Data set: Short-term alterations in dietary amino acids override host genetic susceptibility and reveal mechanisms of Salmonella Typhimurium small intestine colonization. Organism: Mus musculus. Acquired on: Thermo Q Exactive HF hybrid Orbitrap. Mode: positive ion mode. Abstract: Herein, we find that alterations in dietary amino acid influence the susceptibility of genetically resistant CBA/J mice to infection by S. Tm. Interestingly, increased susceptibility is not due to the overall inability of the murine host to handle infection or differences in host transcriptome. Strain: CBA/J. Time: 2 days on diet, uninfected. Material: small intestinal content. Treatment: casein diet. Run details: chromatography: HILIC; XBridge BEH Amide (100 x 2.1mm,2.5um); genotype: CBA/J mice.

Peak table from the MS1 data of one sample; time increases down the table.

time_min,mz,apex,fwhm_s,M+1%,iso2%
0.09,107.9667,4.2e5,2,-,-
0.10,116.0705,3.9e5,5,-,-
0.11,162.0761,3.0e5,10,-,-
0.15,107.9668,4.1e5,7,-,-
0.16,116.0705,3.7e5,3,-,-
0.18,116.0705,3.6e5,4,-,-
0.25,118.0861,3.3e5,1,-,-
0.26,107.9668,4.1e5,2,-,-
0.28,107.9668,4.1e5,1,-,-
0.29,116.0705,3.7e5,4,-,-
0.31,107.9668,4.3e5,1,-,-
0.31,74.0964,3.4e6,1,-,-
0.32,107.9667,4.1e5,3,-,-
0.32,118.0861,3.4e5,7,-,-
0.33,116.0705,3.7e5,10,-,-
0.33,162.0761,3.0e5,2,-,-
0.38,107.9667,4.1e5,1,-,-
0.43,92.0372,6.2e5,3,-,-
0.47,92.0372,6.3e5,2,-,-
0.47,118.0861,3.5e5,8,-,-
0.47,74.0964,3.4e6,1,-,-
0.48,107.9668,4.2e5,7,-,-
0.50,116.0705,3.5e5,2,-,-
0.55,74.0964,3.4e6,1,-,-
0.56,107.9668,4.2e5,4,-,-
0.56,74.0964,3.5e6,2,-,-
0.58,92.0372,6.6e5,9,-,-
0.59,116.0705,3.6e5,6,-,-
0.60,118.0861,3.4e5,16,-,-
0.63,74.0964,3.4e6,1,-,-
0.65,74.0964,3.4e6,1,-,-
0.69,162.0761,3.0e5,5,-,-
0.74,107.9668,4.2e5,3,-,-
0.77,107.9668,4.2e5,3,-,-
0.79,118.0862,3.3e5,14,-,-
0.81,107.9668,4.0e5,1,-,-
0.81,116.0705,3.7e5,16,-,-
0.82,92.0372,6.6e5,10,-,-
0.82,102.1278,5.7e5,13,-,-
0.84,107.9668,4.3e5,6,-,-
0.84,74.0964,3.4e6,1,-,-
0.88,74.0964,3.3e6,3,-,-
0.89,74.0964,3.3e6,1,-,-
0.91,92.0372,6.4e5,4,-,-
0.92,74.0964,3.3e6,2,-,-
0.95,107.9668,4.1e5,2,-,-
0.96,116.0705,3.4e5,4,-,-
0.98,74.0963,3.4e6,1,-,-
0.98,102.1278,5.6e5,6,-,-
1.03,74.0963,3.4e6,1,-,-
1.03,116.0705,3.5e5,1,-,-
1.03,118.0861,3.2e5,1,-,-
1.04,74.0963,3.5e6,2,-,-
1.06,116.0705,3.5e5,5,-,-
1.06,74.0963,3.3e6,1,-,-
1.09,102.1278,5.6e5,4,-,-
1.11,118.0861,3.3e5,5,-,-
1.11,107.9668,4.3e5,7,-,-
1.15,118.0862,3.4e5,3,-,-
1.15,116.0705,3.3e5,3,-,-
1.17,107.9668,3.9e5,3,-,-
1.20,604.3843,6.4e5,4,-,-
1.23,406.2435,1.1e6,7,-,-
1.23,480.2803,8.3e5,6,22,-
1.23,102.1278,5.9e5,23,-,-
1.23,538.3222,3.0e5,6,-,-
1.23,464.2854,5.5e5,7,23,-
1.23,480.1571,5.0e5,4,31,24
1.23,389.1116,3.7e5,4,22,-
1.23,279.1591,3.1e5,5,-,-
1.24,448.2904,4.0e5,7,20,-
1.24,163.0754,3.1e5,4,-,-
1.24,463.1304,6.0e5,4,32,22
1.24,654.3320,3.7e5,5,-,-
1.25,403.2326,8.4e5,4,21,-
1.25,390.2484,5.8e5,6,-,-
1.25,414.1229,3.5e5,4,-,-
1.25,600.3226,3.2e5,6,-,-
1.25,371.1011,3.8e5,5,-,-
1.25,149.0598,3.0e5,5,-,-
1.26,529.2082,3.6e5,4,-,-
1.26,255.1955,3.2e5,5,-,-
1.27,436.2541,2.6e6,6,22,-
1.27,288.1805,7.5e5,4,-,-
1.27,302.1961,5.0e5,7,-,-
1.27,462.2695,4.4e5,8,-,-
1.27,402.2486,3.0e5,7,-,-
1.27,364.1964,1.3e6,5,17,-
1.27,510.2909,1.1e6,6,26,-
1.27,304.1754,1.0e6,6,-,-
1.27,554.1759,1.0e6,4,40,29
1.27,526.2859,1.0e6,6,-,-
1.27,350.2172,7.9e5,6,-,-
1.27,418.2434,7.7e5,6,20,-
1.27,508.2753,7.6e5,6,-,-
1.27,248.1493,5.6e5,4,-,-
1.27,420.2227,5.1e5,10,-,-
1.27,550.3222,4.8e5,6,-,-
1.27,432.2591,4.5e5,8,-,-
1.27,316.1754,4.3e5,7,-,-
